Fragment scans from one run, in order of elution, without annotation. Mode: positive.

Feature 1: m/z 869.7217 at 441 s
n	m/z (Th)	height
1	184.0724	218
2	811.6644	999
3	869.7189	108

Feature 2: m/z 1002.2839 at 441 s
n	m/z (Th)	height
1	184.0704	12
2	224.0705	11
3	281.0510	20
4	282.0541	12
5	301.0653	19
6	343.0177	40
7	344.0171	16
8	355.0668	31
9	356.0658	44
10	357.0651	51
11	358.0590	15
12	358.0760	11
13	371.0988	43
14	372.0992	50
15	373.0966	100
16	374.0943	26
17	375.0889	19
18	429.0825	27
19	431.0885	38
20	432.0843	10
21	433.0818	19
22	445.0997	10
23	446.1180	16
24	447.1118	45
25	448.1098	10
26	448.1299	16
27	449.1096	13
28	503.0960	14
29	504.1054	24
30	505.1088	41
31	727.1808	11
32	729.1612	11
33	807.6365	16
34	967.2486	121
35	999.0679	22
36	1002.2798	999

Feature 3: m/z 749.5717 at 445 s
n	m/z (Th)	height
1	184.0722	54
2	606.5532	167
3	607.5508	152
4	607.5902	18
5	608.5594	795
6	749.5758	999

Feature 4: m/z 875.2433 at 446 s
n	m/z (Th)	height
1	59.0621	34
2	184.0728	142
3	185.0816	24
4	815.6283	85
5	815.6525	23
6	816.6382	999
7	875.2390	317

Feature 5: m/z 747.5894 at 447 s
n	m/z (Th)	height
1	184.0721	20
2	605.5488	104
3	606.5531	999

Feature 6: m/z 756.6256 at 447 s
n	m/z (Th)	height
1	184.0738	70
2	264.2692	289
3	282.2750	45
4	309.3029	21
5	363.2935	76
6	364.2998	137
7	365.2914	37
8	392.2951	41
9	393.2930	61
10	394.3002	35
11	487.3003	46
12	546.5577	27
13	551.4737	28
14	558.5530	100
15	558.5668	52
16	576.5700	514
17	594.5756	29
18	606.5541	112
19	614.5567	106
20	615.5616	413
21	697.4771	82
22	738.5466	24
23	738.6236	999
24	739.5678	36
25	739.6024	44

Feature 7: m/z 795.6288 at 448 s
n	m/z (Th)	height
1	164.0127	8
2	184.0745	9
3	612.5684	112
4	632.5699	7
5	654.5445	7
6	654.5648	14
7	736.5547	262
8	752.5290	10
9	795.6274	999

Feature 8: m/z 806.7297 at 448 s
n	m/z (Th)	height
1	184.0741	789
2	185.0767	130
3	748.6199	999
4	804.0900	22

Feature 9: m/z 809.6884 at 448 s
n	m/z (Th)	height
1	184.0724	278
2	185.0788	114
3	186.0784	79
4	187.0767	13
5	188.0789	21
6	624.4989	58
7	626.4953	14
8	626.5880	71
9	653.5576	54
10	654.5643	144
11	668.5458	72
12	668.5848	51
13	748.6268	16
14	750.5384	16
15	750.5855	122
16	750.6311	95
17	751.6260	658
18	791.6472	22
19	806.9901	22
20	809.6809	999

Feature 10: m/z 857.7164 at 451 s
n	m/z (Th)	height
1	184.0730	185
2	217.0181	35
3	663.4933	999
4	674.6039	33
5	798.6008	32
6	799.6641	992

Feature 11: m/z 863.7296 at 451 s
n	m/z (Th)	height
1	184.0732	148
2	804.5605	71
3	804.6412	35
4	805.6754	999
5	863.7222	116

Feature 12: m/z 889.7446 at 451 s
n	m/z (Th)	height
1	184.0725	181
2	830.5833	28
3	831.5809	37
4	831.6932	999
5	889.7521	137

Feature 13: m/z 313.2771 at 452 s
n	m/z (Th)	height
1	57.0714	58
2	91.0563	348
3	109.1007	53
4	149.0234	320
5	296.1887	66
6	313.2788	999

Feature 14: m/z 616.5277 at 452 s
n	m/z (Th)	height
1	57.0712	43
2	143.0888	51
3	155.0804	125
4	211.1461	73
5	225.1630	43
6	227.1762	65
7	237.1665	22
8	262.2527	69
9	293.2256	293
10	311.2395	432
11	385.2836	112
12	581.4908	172
13	581.4999	234
14	598.5919	35
15	599.5110	999
16	616.5253	719

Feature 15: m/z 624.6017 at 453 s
n	m/z (Th)	height
1	59.0640	130
2	60.0682	21
3	95.0877	20
4	589.5005	17
5	606.6034	34
6	624.5999	999

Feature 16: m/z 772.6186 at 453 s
n	m/z (Th)	height
1	184.0732	168
2	631.5627	649
3	772.6106	999

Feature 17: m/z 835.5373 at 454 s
n	m/z (Th)	height
1	184.0723	50
2	195.0365	41
3	282.2793	37
4	620.5962	61
5	638.6048	439
6	656.6153	999
7	818.6656	603
8	835.5330	35

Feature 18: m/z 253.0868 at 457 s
n	m/z (Th)	height
1	59.0633	391
2	88.9383	53
3	114.9524	39
4	116.9681	744
5	134.9779	58
6	152.9939	23
7	195.0378	999
8	253.0902	101

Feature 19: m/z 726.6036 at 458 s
n	m/z (Th)	height
1	59.0635	999
2	60.0643	76
3	363.2821	124
4	683.4753	255
5	683.5027	368
6	685.4353	170

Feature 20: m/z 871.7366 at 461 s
n	m/z (Th)	height
1	184.0733	175
2	813.6807	999
3	871.7310	115

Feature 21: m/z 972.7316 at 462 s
n	m/z (Th)	height
1	264.2676	148
2	282.2742	26
3	612.6017	186
4	630.6144	887
5	648.6039	42
6	648.6296	42
7	792.6641	236
8	810.6815	112
9	912.6443	22
10	912.6748	66
11	954.7175	999
12	972.7259	993

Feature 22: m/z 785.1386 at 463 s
n	m/z (Th)	height
1	184.0801	158
2	339.2966	999
3	339.3148	428
4	367.3245	297
5	643.5865	786

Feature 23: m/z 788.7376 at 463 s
n	m/z (Th)	height
1	86.0981	24
2	125.0002	54
3	184.0736	999
4	185.0766	351
5	770.6603	133
6	786.1306	91

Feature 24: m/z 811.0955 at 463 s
n	m/z (Th)	height
1	587.5956	22
2	626.5831	123
3	627.5853	630
4	630.6128	34
5	750.5744	136
6	751.5778	999
7	792.6704	48

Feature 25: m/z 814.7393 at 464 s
n	m/z (Th)	height
1	125.0004	40
2	184.0739	999
3	185.0768	268
4	796.6752	109
5	812.0685	66

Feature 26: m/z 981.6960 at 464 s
n	m/z (Th)	height
1	184.0739	135
2	787.6668	999
3	981.6976	190

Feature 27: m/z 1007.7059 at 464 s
n	m/z (Th)	height
1	184.0737	122
2	813.6829	999
3	1007.7050	235

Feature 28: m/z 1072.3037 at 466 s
n	m/z (Th)	height
1	221.0862	8
2	223.0643	8
3	266.9996	10
4	281.0516	34
5	295.1018	5
6	297.0842	9
7	299.0596	11
8	341.0182	35
9	355.0702	163
10	359.0298	10
11	371.1013	154
12	415.0371	10
13	429.0870	116
14	445.1192	113
15	503.1063	54
16	519.1389	23
17	577.1245	14
18	799.1852	7
19	815.2120	8
20	1021.2285	9
21	1037.2686	106
22	1072.3048	999

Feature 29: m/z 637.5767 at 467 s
n	m/z (Th)	height
1	290.2574	20
2	313.2732	72
3	314.2758	55
4	337.2739	149
5	338.2769	142
6	339.2886	169
7	340.2930	174
8	363.2849	33
9	364.2942	60
10	601.5197	30
11	602.5204	999
12	620.5319	196

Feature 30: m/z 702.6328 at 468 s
n	m/z (Th)	height
1	59.0642	999
2	184.0701	309
3	262.2564	105
4	339.2850	419
5	339.3084	120
6	341.0185	120
7	355.0658	184
8	364.2675	62
9	429.0738	202

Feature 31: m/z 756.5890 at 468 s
n	m/z (Th)	height
1	121.1035	9
2	294.3128	8
3	337.2708	63
4	339.2958	16
5	364.2527	7
6	365.3045	145
7	367.3196	195
8	390.2770	78
9	392.2969	71
10	393.3346	35
11	397.2966	5
12	418.3109	9
13	420.3164	28
14	466.3371	8
15	488.3198	6
16	490.3350	20
17	573.4764	13
18	615.5680	111
19	738.5772	38
20	756.5840	999

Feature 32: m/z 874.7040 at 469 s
n	m/z (Th)	height
1	184.0741	124
2	185.0768	30
3	815.6893	114
4	816.6745	999
5	874.7068	199

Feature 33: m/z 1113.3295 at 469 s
n	m/z (Th)	height
1	59.0657	27
2	776.6080	53
3	814.6928	126
4	816.6497	18
5	835.6827	55
6	1053.7015	82
7	1113.3287	999

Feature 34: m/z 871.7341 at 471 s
n	m/z (Th)	height
1	184.0735	181
2	813.6807	999
3	871.7339	120

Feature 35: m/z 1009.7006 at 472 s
n	m/z (Th)	height
1	184.0733	117
2	685.6492	31
3	813.6835	43
4	814.6827	200
5	815.6876	999

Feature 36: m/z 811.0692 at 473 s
n	m/z (Th)	height
1	184.0731	200
2	262.2506	35
3	264.2688	285
4	282.2783	25
5	612.6147	81
6	614.6247	20
7	626.5947	32
8	627.5838	121
9	630.6151	405
10	648.6321	71
11	669.5641	39
12	669.5887	73
13	751.5798	145
14	752.5842	136
15	792.6684	999
16	811.0806	26

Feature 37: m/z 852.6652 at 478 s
n	m/z (Th)	height
1	146.9797	15
2	184.0743	210
3	184.0954	13
4	283.0472	16
5	357.0651	18
6	371.1095	12
7	373.1037	6
8	636.6349	24
9	650.6398	41
10	650.6686	41
11	683.5872	25
12	711.6484	25
13	794.5867	66
14	794.6134	63
15	833.7021	90
16	852.6737	999

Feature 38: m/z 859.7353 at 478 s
n	m/z (Th)	height
1	184.0737	186
2	801.6812	999
3	859.7343	148

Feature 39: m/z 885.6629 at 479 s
n	m/z (Th)	height
1	59.0634	42
2	184.0740	51
3	642.5974	7
4	649.5121	7
5	691.5264	59
6	766.5886	32
7	809.6707	6
8	824.6417	6
9	824.6537	13
10	824.6677	7
11	825.6698	180
12	827.6960	283
13	885.6719	999

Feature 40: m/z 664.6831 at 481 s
n	m/z (Th)	height
1	59.0609	26
2	59.0646	22
3	60.0473	37
4	109.1079	20
5	137.1309	22
6	159.1145	36
7	204.1798	41
8	257.2462	46
9	264.2687	62
10	265.2492	31
11	300.2971	125
12	313.2688	85
13	314.2739	253
14	314.2991	34
15	340.2834	35
16	390.2888	57
17	390.3174	114
18	440.2061	30
19	495.2704	21
20	496.2749	289
21	549.4832	113
22	552.3312	181
23	608.3763	107
24	608.3969	71
25	608.4276	24
26	628.6108	48
27	629.5028	96
28	629.5301	331
29	629.5536	208
30	629.5789	72
31	629.5984	24
32	629.6232	181
33	646.5783	122
34	646.6174	183
35	647.5427	999
36	647.6338	98

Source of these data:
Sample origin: Mus musculus
Health: diabetic
Genotype: db/db diabetic
Method: positive ion mode
Material: Kidney
Project: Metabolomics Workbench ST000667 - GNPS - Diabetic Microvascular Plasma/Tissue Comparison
